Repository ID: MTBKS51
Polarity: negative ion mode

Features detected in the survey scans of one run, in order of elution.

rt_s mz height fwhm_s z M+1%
101 851.917 2.8e1 11 - -
101 1062.955 1.3e1 3 - -
101 1119.020 9.1e0 3 - -
101 780.966 9.1e0 5 - -
101 799.008 4.6e1 8 - -
101 359.224 4.6e1 9 - -
101 1138.007 4.4e1 7 - -
101 517.928 4.0e1 6 - -
101 1024.132 4.0e1 5 - -
101 1489.012 2.9e1 4 - -
101 766.972 2.7e1 5 - -
101 1459.076 2.7e1 8 - -
101 1488.029 2.6e1 4 - -
101 243.003 1.9e1 3 - -
101 1140.994 1.8e1 7 - -
101 128.933 1.7e1 11 - -
101 871.944 1.6e1 4 - -
101 477.937 1.0e1 5 - -
102 1076.080 4.7e1 8 - -
102 359.770 2.9e1 9 - -
102 440.988 2.5e1 3 - -
102 340.015 2.1e1 4 - -
102 1209.935 1.7e1 4 - -
102 734.073 1.7e1 6 - -
102 105.961 1.1e1 12 - -
102 809.927 7.5e0 4 - -
102 1462.078 7.1e0 4 - -
102 475.939 3.9e1 5 - -
102 820.150 2.5e1 4 - -
102 764.105 2.0e1 5 - -
102 555.898 1.6e1 4 - -
102 452.937 1.6e1 5 - -
102 1121.152 1.3e1 4 - -
102 554.997 7.1e0 3 - -
103 1102.044 4.0e1 6 - -
103 836.966 2.7e1 7 - -
103 320.961 2.7e1 3 - -
103 1154.004 2.1e1 4 - -
103 163.059 1.9e1 9 - -
103 811.941 1.8e1 6 - -
103 1527.001 1.8e1 4 - -
103 229.016 1.2e1 7 - -
103 622.973 8.1e0 5 - -
104 760.012 2.8e1 10 - -
104 869.917 2.5e1 5 - -
104 399.996 2.3e1 3 - -
104 162.987 1.9e1 8 - -
104 209.888 1.0e1 7 - -
104 116.927 9.1e0 5 - -
104 527.949 3.7e1 7 - -
104 345.911 3.5e1 7 - -
104 360.530 1.4e1 4 - -
104 606.963 9.9e0 4 - -
104 484.912 5.1e0 4 - -
105 389.043 2.5e1 4 - -
105 458.950 2.5e1 7 - -
105 773.980 2.1e1 4 - -
105 183.013 1.4e1 6 - -
106 913.247 2.6e1 2 - -
106 152.893 2.4e1 5 - -
106 565.043 3.1e1 13 - -
106 493.945 2.4e1 6 - -
106 146.933 4.1e0 4 - -
107 990.194 2.6e1 4 - -
107 413.944 1.3e1 4 - -
107 186.856 9.1e0 5 - -
107 631.167 3.8e1 3 - -
108 227.017 7.1e0 3 - -
109 134.866 8.1e0 5 - -
109 128.034 2.8e1 4 - -
109 650.034 1.1e1 3 - -
109 141.866 5.1e0 5 - -
110 1045.297 2.8e1 4 1 40
110 341.096 1.2e1 4 - -
110 429.029 1.2e1 4 - -
110 267.051 8.1e0 4 - -
110 455.124 5.1e0 3 - -
110 355.986 4.5e0 4 - -
110 306.072 2.3e1 4 - -
110 103.915 9.1e0 7 - -
110 391.049 8.1e0 7 - -
110 191.009 3.0e0 5 - -
111 116.926 1.7e1 15 - -
111 791.234 1.6e1 4 - -
111 341.109 1.6e1 4 - -
111 120.994 1.5e1 4 - -
112 816.132 1.6e1 3 - -
112 118.989 4.7e0 6 - -
113 309.117 2.7e1 6 - -
113 766.220 1.9e1 4 - -
113 306.073 4.3e1 4 - -
113 183.014 2.2e1 6 - -
113 677.201 7.1e0 4 - -
113 130.055 5.1e0 5 - -
114 150.040 2.0e1 3 - -
114 128.034 1.4e1 4 - -
114 635.088 2.4e1 6 - -
114 1339.388 2.1e1 4 1 52
114 669.186 1.3e1 3 - -
114 711.069 9.1e0 4 - -
